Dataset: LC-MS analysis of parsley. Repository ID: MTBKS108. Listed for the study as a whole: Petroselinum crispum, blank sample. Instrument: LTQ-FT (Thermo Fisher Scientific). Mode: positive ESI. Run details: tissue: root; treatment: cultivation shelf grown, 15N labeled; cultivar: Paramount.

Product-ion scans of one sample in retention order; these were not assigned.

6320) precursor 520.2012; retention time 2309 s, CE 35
  502.2473 : 33
  501.5884 : 17
  485.1207 : 41
  340.7879 : 100
  325.1248 : 9
  323.2076 : 18
  317.2041 : 13
  237.2184 : 11
  203.0576 : 24
  161.0366 : 53

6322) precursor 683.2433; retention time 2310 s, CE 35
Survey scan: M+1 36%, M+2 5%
  665.4278 : 11
  664.4778 : 5
  651.4370 : 10
  621.5922 : 4
  551.2392 : 6
  545.6902 : 6
  545.0388 : 42
  383.2738 : 17
  365.2614 : 25
  251.1578 : 100

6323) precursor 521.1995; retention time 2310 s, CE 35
  503.2490 : 33
  485.1381 : 33
  467.1835 : 9
  431.2131 : 8
  345.3325 : 42
  340.9025 : 100
  324.9897 : 16
  323.0734 : 15
  273.0232 : 10
  161.0679 : 48

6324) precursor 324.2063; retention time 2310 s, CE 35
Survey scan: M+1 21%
  268.1979 : 100
  212.1690 : 3

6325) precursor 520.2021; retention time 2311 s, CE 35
  502.1925 : 29
  501.2350 : 24
  498.5040 : 6
  484.9392 : 43
  340.8303 : 100
  324.8020 : 9
  323.3044 : 7
  237.2436 : 9
  203.1254 : 13
  161.1033 : 47

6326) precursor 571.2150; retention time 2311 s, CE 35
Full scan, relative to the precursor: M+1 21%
  553.3292 : 86
  535.3687 : 19
  534.6680 : 20
  509.2330 : 16
  506.9859 : 12
  471.3846 : 14
  373.0605 : 100
  355.2415 : 30
  343.2469 : 21
  207.1780 : 16

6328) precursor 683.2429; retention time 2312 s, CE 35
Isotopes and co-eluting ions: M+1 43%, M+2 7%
  665.3147 : 10
  664.5461 : 6
  651.3771 : 9
  545.1342 : 25
  544.1814 : 5
  533.4877 : 6
  383.0219 : 29
  382.1661 : 6
  365.2239 : 15
  251.0699 : 100

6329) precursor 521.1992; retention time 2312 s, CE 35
  512.4710 : 8
  503.2092 : 32
  502.3076 : 11
  485.0865 : 10
  345.2873 : 32
  342.0909 : 7
  340.8856 : 100
  323.2346 : 12
  203.2172 : 8
  160.9877 : 39

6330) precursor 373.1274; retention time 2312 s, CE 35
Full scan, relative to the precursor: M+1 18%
  355.1277 : 100
  343.1463 : 66
  337.3012 : 4
  329.2040 : 3
  325.1491 : 11
  311.2564 : 3
  218.9838 : 20
  211.0767 : 9
  179.1378 : 5
  137.0400 : 6

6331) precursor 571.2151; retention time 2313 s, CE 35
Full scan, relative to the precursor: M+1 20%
  561.6960 : 22
  553.4112 : 31
  552.7228 : 78
  550.0488 : 19
  439.3331 : 18
  409.2552 : 34
  374.2415 : 23
  372.9250 : 100
  355.3802 : 43
  219.1258 : 21

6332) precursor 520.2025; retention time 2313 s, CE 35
  502.4350 : 29
  501.3837 : 39
  357.1890 : 13
  343.3044 : 10
  340.8600 : 100
  325.0835 : 13
  323.1597 : 11
  237.1041 : 9
  203.0795 : 15
  161.0683 : 34

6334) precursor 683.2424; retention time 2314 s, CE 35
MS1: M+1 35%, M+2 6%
  665.3610 : 14
  664.2592 : 4
  651.5082 : 11
  545.1782 : 27
  383.2018 : 31
  382.3415 : 10
  365.2333 : 18
  364.2682 : 6
  251.1933 : 100
  250.2822 : 15

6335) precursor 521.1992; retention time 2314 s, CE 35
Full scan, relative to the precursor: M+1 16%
  503.3364 : 31
  502.6011 : 10
  485.2732 : 18
  391.1926 : 11
  345.2961 : 51
  341.8401 : 22
  340.9052 : 100
  323.0958 : 16
  203.1523 : 11
  160.9921 : 53

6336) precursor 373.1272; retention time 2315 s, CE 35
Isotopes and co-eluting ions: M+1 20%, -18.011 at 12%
  363.3311 : 4
  355.1360 : 100
  343.0938 : 86
  337.1981 : 4
  325.2987 : 12
  299.2393 : 3
  219.0897 : 23
  211.1330 : 12
  201.0478 : 6
  179.0371 : 4

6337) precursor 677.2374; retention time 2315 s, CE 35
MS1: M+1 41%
  659.6674 : 44
  659.0085 : 77
  641.3607 : 50
  633.1787 : 100
  629.3806 : 40
  597.3598 : 48
  595.2415 : 42
  515.4712 : 44
  497.5897 : 43
  429.3357 : 75

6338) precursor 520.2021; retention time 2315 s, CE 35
  503.1690 : 7
  502.2411 : 38
  501.3265 : 19
  485.1683 : 17
  483.9299 : 10
  372.7852 : 10
  340.8414 : 100
  323.1049 : 8
  217.0134 : 8
  161.0317 : 51

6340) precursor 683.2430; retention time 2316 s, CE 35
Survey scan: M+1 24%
  665.3827 : 8
  664.4756 : 6
  651.4435 : 9
  545.2944 : 23
  544.2313 : 6
  383.0762 : 31
  382.2816 : 8
  365.1114 : 16
  251.0783 : 100
  250.1861 : 12

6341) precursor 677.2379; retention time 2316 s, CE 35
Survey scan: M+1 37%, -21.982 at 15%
  665.9337 : 23
  659.4807 : 100
  633.4883 : 44
  622.7537 : 29
  606.7797 : 14
  545.3124 : 23
  515.3513 : 16
  509.2944 : 14
  479.2589 : 14
  333.1407 : 14

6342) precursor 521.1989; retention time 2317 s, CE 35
  503.3663 : 67
  502.4822 : 16
  485.2541 : 16
  345.3143 : 59
  342.0020 : 16
  341.0206 : 100
  340.4183 : 14
  323.0877 : 24
  203.0733 : 22
  161.0014 : 32

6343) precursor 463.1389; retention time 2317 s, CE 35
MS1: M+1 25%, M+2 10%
  445.1991 : 4
  427.0314 : 1
  409.0927 : 1
  373.1587 : 2
  301.2142 : 100
  282.7461 : 3
  213.0019 : 3
  211.1121 : 21
  179.1136 : 2

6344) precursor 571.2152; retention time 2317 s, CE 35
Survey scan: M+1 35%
  561.7022 : 21
  553.3052 : 100
  552.5192 : 30
  527.3762 : 20
  525.4095 : 31
  509.3182 : 19
  374.0864 : 16
  372.9506 : 63
  343.3290 : 19
  335.2560 : 22

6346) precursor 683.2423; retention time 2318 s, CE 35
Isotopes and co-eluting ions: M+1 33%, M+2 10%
  664.3934 : 6
  652.5399 : 4
  651.4254 : 17
  545.2953 : 29
  543.8093 : 6
  383.1113 : 34
  382.3654 : 7
  365.2251 : 19
  251.1259 : 100
  250.2032 : 15

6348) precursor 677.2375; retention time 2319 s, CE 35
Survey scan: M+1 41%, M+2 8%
  659.0725 : 100
  644.4330 : 28
  633.4365 : 86
  628.8006 : 20
  594.4722 : 20
  485.2408 : 25
  471.1350 : 35
  429.1287 : 25
  426.4324 : 20
  374.3439 : 24

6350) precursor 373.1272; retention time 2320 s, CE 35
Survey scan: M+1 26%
  364.3281 : 5
  355.2877 : 100
  354.2295 : 9
  343.1390 : 59
  327.2581 : 6
  325.1502 : 14
  219.2134 : 13
  211.1298 : 20
  197.0719 : 8
  179.0786 : 6

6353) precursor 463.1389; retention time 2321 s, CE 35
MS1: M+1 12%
  445.2581 : 3
  444.5276 : 1
  427.1693 : 1
  373.1836 : 2
  301.1033 : 100
  300.1793 : 3
  282.7431 : 2
  213.1795 : 3
  211.0892 : 19
  179.0755 : 2

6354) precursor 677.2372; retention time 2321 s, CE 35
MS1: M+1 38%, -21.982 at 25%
  659.3867 : 100
  658.2487 : 35
  642.1537 : 31
  633.4017 : 62
  630.9512 : 25
  555.4984 : 25
  547.1669 : 26
  536.8480 : 27
  518.9045 : 35
  491.1945 : 38

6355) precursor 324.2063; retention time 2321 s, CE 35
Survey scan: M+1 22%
  268.2101 : 100
  212.1978 : 3

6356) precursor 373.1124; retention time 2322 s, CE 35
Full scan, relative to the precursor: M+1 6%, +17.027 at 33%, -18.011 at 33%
  355.0432 : 100
  343.0871 : 54
  337.1513 : 7
  327.2764 : 12
  325.1443 : 8
  311.1820 : 5
  218.9865 : 13
  211.1434 : 23
  197.0272 : 9
  179.0722 : 7

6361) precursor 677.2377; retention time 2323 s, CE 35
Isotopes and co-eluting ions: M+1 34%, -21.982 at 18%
  665.9164 : 43
  659.3672 : 100
  655.5947 : 21
  654.4428 : 40
  641.4507 : 38
  633.3585 : 97
  621.6656 : 51
  555.1470 : 63
  537.4944 : 30
  429.3033 : 26

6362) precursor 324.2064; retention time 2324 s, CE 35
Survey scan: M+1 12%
  268.1932 : 100
  212.1921 : 3

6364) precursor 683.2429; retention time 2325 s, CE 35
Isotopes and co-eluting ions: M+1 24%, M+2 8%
  673.5933 : 4
  665.4455 : 7
  651.3792 : 8
  545.2560 : 26
  544.3062 : 6
  383.0533 : 28
  382.0221 : 4
  365.2283 : 19
  251.1248 : 100
  250.0807 : 8

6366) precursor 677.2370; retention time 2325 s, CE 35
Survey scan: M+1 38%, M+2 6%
  659.5830 : 99
  658.8187 : 100
  654.2040 : 31
  633.4852 : 43
  552.5128 : 30
  545.6426 : 28
  459.9758 : 35
  373.0369 : 43
  363.8823 : 29
  333.0739 : 52

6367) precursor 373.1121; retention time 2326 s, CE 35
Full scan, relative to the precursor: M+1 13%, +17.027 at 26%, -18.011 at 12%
  364.2330 : 12
  355.3076 : 100
  354.4106 : 23
  343.0338 : 26
  337.2720 : 11
  327.2457 : 19
  325.1716 : 8
  219.0247 : 10
  211.0062 : 18
  197.0171 : 11

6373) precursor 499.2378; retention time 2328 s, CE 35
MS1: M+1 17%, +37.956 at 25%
  489.4334 : 10
  481.1943 : 100
  463.3358 : 23
  398.8886 : 13
  368.7914 : 11
  343.2534 : 18
  339.0645 : 12
  337.3028 : 28
  277.1003 : 22
  161.1513 : 15

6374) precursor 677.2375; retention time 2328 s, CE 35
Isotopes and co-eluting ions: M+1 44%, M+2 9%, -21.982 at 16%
  665.5781 : 22
  659.2858 : 100
  658.4562 : 20
  647.0618 : 17
  633.3131 : 12
  567.4286 : 12
  566.1507 : 11
  525.0582 : 12
  514.8649 : 19
  458.8788 : 11

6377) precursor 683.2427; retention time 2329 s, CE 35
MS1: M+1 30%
  665.4517 : 13
  664.3328 : 8
  651.2881 : 15
  545.3382 : 29
  544.5742 : 7
  383.1655 : 32
  382.3827 : 19
  365.2502 : 14
  251.2013 : 100
  250.1317 : 10

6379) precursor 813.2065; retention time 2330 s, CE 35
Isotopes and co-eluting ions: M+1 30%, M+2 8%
  798.4296 : 19
  795.0695 : 89
  683.2803 : 27
  663.3601 : 56
  651.2481 : 100
  595.5135 : 20
  519.3565 : 63
  474.4269 : 21
  420.4431 : 17
  271.2324 : 91

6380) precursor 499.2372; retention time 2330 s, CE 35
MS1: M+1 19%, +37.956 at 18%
  481.2884 : 100
  463.3657 : 37
  462.2258 : 11
  453.1037 : 11
  381.4580 : 10
  369.3262 : 22
  337.0351 : 14
  333.2287 : 11
  321.0147 : 12
  289.0803 : 11

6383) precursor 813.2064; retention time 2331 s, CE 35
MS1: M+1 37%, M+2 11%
  795.3485 : 47
  737.4209 : 11
  681.3403 : 31
  663.2346 : 18
  651.4329 : 100
  632.2761 : 21
  519.1077 : 58
  472.5478 : 13
  313.2564 : 19
  271.1855 : 33

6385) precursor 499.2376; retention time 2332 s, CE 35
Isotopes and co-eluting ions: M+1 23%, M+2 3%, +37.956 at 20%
  481.3080 : 100
  480.5742 : 13
  463.3452 : 32
  455.1178 : 12
  453.8709 : 11
  369.2323 : 10
  343.2452 : 9
  338.8584 : 10
  337.1842 : 15
  160.9522 : 13

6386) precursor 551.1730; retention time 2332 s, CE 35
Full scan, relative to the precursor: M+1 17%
  496.9617 : 31
  424.8610 : 85
  407.0425 : 100
  389.0136 : 92
  375.2994 : 19
  338.9156 : 95
  321.0151 : 43
  303.0250 : 34
  248.8950 : 43
  230.9465 : 66

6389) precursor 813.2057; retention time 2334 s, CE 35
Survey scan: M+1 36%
  795.4555 : 35
  794.5626 : 28
  746.9652 : 13
  681.1097 : 63
  651.3536 : 100
  650.7401 : 14
  527.1676 : 13
  519.2589 : 80
  415.3318 : 17
  271.1777 : 61

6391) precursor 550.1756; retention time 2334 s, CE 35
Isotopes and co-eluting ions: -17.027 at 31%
  497.1050 : 25
  424.8467 : 90
  407.0988 : 100
  406.4688 : 18
  388.9867 : 95
  338.9532 : 91
  320.8795 : 41
  303.0496 : 50
  248.9681 : 37
  231.0199 : 80

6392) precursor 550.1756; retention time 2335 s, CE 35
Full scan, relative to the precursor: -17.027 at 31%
  497.2166 : 24
  424.9998 : 57
  407.0656 : 100
  389.2052 : 72
  374.1815 : 19
  339.0555 : 76
  320.7126 : 17
  302.9732 : 38
  248.8110 : 36
  230.9665 : 57

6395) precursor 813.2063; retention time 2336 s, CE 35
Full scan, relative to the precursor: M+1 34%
  797.2191 : 28
  795.3514 : 34
  794.4222 : 22
  777.4509 : 13
  683.4407 : 12
  681.0008 : 43
  651.2282 : 100
  519.2607 : 54
  433.0946 : 19
  271.1394 : 65

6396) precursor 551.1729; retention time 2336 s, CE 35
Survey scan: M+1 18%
  496.9941 : 25
  424.8348 : 85
  407.0919 : 87
  406.4541 : 29
  389.0189 : 100
  338.9087 : 73
  320.9355 : 38
  302.9751 : 35
  248.9426 : 38
  231.0192 : 61

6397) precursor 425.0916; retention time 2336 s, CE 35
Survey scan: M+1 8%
  407.0870 : 100
  406.3171 : 17
  389.2441 : 38
  383.9712 : 7
  352.1987 : 9
  302.9531 : 18
  285.2259 : 7
  263.0561 : 17
  248.8214 : 8
  230.8564 : 10

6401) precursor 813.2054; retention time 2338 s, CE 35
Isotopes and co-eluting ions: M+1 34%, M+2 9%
  797.4172 : 22
  795.3506 : 29
  794.1914 : 28
  681.3124 : 46
  663.1575 : 31
  651.6887 : 21
  651.0782 : 73
  519.3317 : 100
  433.1823 : 46
  271.1421 : 58

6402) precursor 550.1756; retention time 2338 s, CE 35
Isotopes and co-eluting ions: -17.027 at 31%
  497.1610 : 18
  424.8179 : 78
  407.0632 : 100
  389.0746 : 85
  375.2559 : 19
  338.9595 : 90
  321.0143 : 28
  302.9151 : 42
  248.9567 : 40
  231.0327 : 54

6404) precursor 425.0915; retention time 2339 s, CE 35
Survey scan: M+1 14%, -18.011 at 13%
  416.6741 : 9
  415.4411 : 7
  407.3239 : 100
  406.4851 : 25
  389.0644 : 50
  379.3236 : 10
  365.1607 : 7
  295.2175 : 9
  248.9539 : 11
  231.1483 : 10

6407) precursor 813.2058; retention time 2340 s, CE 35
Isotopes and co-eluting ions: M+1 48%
  797.5969 : 23
  795.1025 : 41
  781.3556 : 13
  681.5507 : 30
  651.3377 : 100
  595.2995 : 28
  577.5408 : 13
  519.1771 : 37
  433.2386 : 98
  271.1681 : 64

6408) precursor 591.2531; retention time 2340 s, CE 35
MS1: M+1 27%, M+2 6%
  573.4409 : 21
  572.5599 : 6
  558.3039 : 6
  545.2005 : 78
  544.5655 : 10
  459.4778 : 21
  414.7094 : 6
  382.9592 : 66
  365.1635 : 28
  251.0685 : 100

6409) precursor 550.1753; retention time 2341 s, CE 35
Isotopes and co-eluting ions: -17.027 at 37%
  496.9463 : 31
  424.8005 : 100
  407.0863 : 100
  406.3942 : 24
  389.0436 : 83
  339.0226 : 87
  321.2657 : 17
  302.9874 : 42
  248.9172 : 46
  230.9619 : 64

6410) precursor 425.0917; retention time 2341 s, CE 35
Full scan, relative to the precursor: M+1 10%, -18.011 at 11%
  407.1382 : 100
  389.0507 : 20
  381.4235 : 6
  379.3116 : 4
  367.6983 : 6
  353.4301 : 4
  302.9842 : 6
  295.0880 : 7
  261.0775 : 6
  230.9872 : 6

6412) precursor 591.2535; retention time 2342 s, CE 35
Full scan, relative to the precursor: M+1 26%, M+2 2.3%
  573.3747 : 14
  559.4783 : 4
  545.1968 : 68
  544.4388 : 11
  459.3283 : 16
  383.2519 : 28
  379.2784 : 6
  365.3197 : 21
  364.7162 : 4
  251.0913 : 100

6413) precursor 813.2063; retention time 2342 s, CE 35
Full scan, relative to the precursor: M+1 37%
  795.4688 : 43
  781.5684 : 22
  720.6722 : 17
  681.3685 : 20
  663.3062 : 24
  651.3365 : 58
  595.2524 : 53
  519.1788 : 33
  433.3190 : 100
  271.1266 : 92

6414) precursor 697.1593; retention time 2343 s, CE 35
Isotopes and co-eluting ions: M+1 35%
  679.3213 : 60
  651.6739 : 15
  607.2856 : 30
  566.1314 : 21
  565.3027 : 28
  535.2440 : 100
  521.3148 : 26
  520.3833 : 24
  471.9745 : 18
  287.1466 : 84

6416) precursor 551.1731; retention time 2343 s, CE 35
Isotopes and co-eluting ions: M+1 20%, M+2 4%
  424.7955 : 93
  407.1129 : 100
  406.4857 : 23
  389.0734 : 95
  375.2366 : 27
  338.9919 : 70
  321.1761 : 28
  302.9771 : 41
  248.8895 : 45
  231.0103 : 72

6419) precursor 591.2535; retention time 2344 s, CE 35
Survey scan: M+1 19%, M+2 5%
  573.3256 : 13
  572.4180 : 3
  559.4439 : 3
  545.0370 : 56
  459.4283 : 15
  382.9453 : 50
  381.8498 : 8
  379.3235 : 5
  365.1494 : 28
  251.0580 : 100

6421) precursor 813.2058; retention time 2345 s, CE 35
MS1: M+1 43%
  795.4568 : 10
  794.6943 : 44
  786.1772 : 16
  781.8814 : 13
  681.1594 : 23
  651.3746 : 59
  621.3533 : 11
  595.1928 : 79
  433.2069 : 100
  271.1286 : 85
